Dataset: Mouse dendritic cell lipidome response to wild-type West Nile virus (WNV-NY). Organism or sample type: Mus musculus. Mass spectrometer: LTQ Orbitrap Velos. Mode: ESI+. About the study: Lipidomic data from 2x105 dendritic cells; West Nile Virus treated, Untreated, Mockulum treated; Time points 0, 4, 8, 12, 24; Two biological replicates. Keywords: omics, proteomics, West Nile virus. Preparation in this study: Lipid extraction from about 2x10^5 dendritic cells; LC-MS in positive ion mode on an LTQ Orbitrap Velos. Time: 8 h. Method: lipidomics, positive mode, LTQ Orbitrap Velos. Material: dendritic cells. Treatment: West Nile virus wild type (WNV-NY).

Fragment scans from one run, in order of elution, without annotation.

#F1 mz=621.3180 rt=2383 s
215.0980 4
241.1742 7
271.1884 15
279.0730 6
335.1631 20
433.1782 14
453.1207 5
509.2270 45
565.2566 100
566.0813 5

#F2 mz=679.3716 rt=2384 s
184.1477 22
185.1231 6
197.0700 4
235.0147 10
393.2403 7
451.2191 9
454.2589 5
475.4841 6
529.1290 4
559.2580 12
562.7949 11
594.1694 10
595.0421 9
601.6401 13
603.5315 15
605.5740 17
616.5645 15
619.4745 24
621.1390 4
623.7075 18
634.6066 18
636.3338 12
636.9917 17
644.7021 5
652.9302 10
659.2831 7
661.4935 100
662.5616 96
670.0904 30

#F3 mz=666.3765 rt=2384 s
215.1449 3
223.0542 5
271.2086 6
279.1169 8
335.1806 11
433.1592 5
453.1281 7
509.1904 40
565.2544 15
621.3165 100

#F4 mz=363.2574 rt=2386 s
95.0864 12
109.1014 14
139.0020 21
149.0249 100
155.1370 8
157.0121 9
213.2258 11
251.1274 42
336.3521 9

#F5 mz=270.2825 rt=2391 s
116.1556 3
138.1006 3
144.1729 3
155.0546 5
158.1474 100
159.0583 6
168.1213 4
195.1032 4
201.2423 3
210.0716 9
216.0961 8
228.2803 13
235.2295 5
242.2628 6
252.2060 57
253.1423 14

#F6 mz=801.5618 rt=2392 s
203.0510 3
219.1367 100
545.4573 7
559.6216 8
560.4844 4
572.6136 6
573.6255 4
662.3883 3
672.5258 3
728.3225 7
741.3218 8
743.5339 4
770.3896 4
781.0688 5
783.2087 11
784.4254 33
791.9495 5

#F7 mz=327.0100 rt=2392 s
98.9853 100
105.0346 6
137.0246 11
174.9939 27
215.0724 49
249.1510 4

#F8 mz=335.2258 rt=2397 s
85.0685 12
113.1124 14
139.1103 5
148.9974 73
163.0463 4
167.9675 5
177.2020 10
195.0952 21
199.1614 4
205.0614 99
209.1460 9
213.1467 11
223.1182 65
229.2567 5
233.1139 21
238.1040 4
239.1744 7
243.1152 6
245.1992 7
247.2555 10
250.9435 6
261.2582 29
263.2036 22
271.3225 11
272.0432 4
277.1836 16
279.0558 39
279.9172 4
291.1879 9
293.2337 8
299.2507 12
304.2853 5
307.2677 10
317.2961 100
318.2529 33
326.3496 11

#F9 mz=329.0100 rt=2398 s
98.9854 100
174.9942 27
176.9911 14
195.0379 9
216.0757 3
253.0000 4
268.2661 10

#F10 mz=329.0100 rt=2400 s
174.9915 9
177.0013 6
250.9661 42
252.9916 100
311.1984 7

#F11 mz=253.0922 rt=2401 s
97.0939 7
109.1257 6
137.1435 7
151.0421 13
165.1742 5
169.1288 14
175.0107 28
176.9319 39
191.1701 4
192.9960 80
195.0365 37
196.0023 6
197.1065 13
197.8222 4
211.1025 62
211.8756 4
224.1669 3
225.0611 9
235.1695 100
236.1787 8
243.9719 15

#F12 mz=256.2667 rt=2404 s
137.1814 9
174.0339 8
177.2130 26
179.1315 12
180.0164 16
181.0688 19
183.0292 10
184.1202 24
187.1381 5
197.1496 8
199.1825 16
201.1188 7
214.2227 19
220.0974 8
223.1672 7
224.1498 14
225.2410 9
227.2217 14
228.2365 10
238.2293 100
239.1673 96
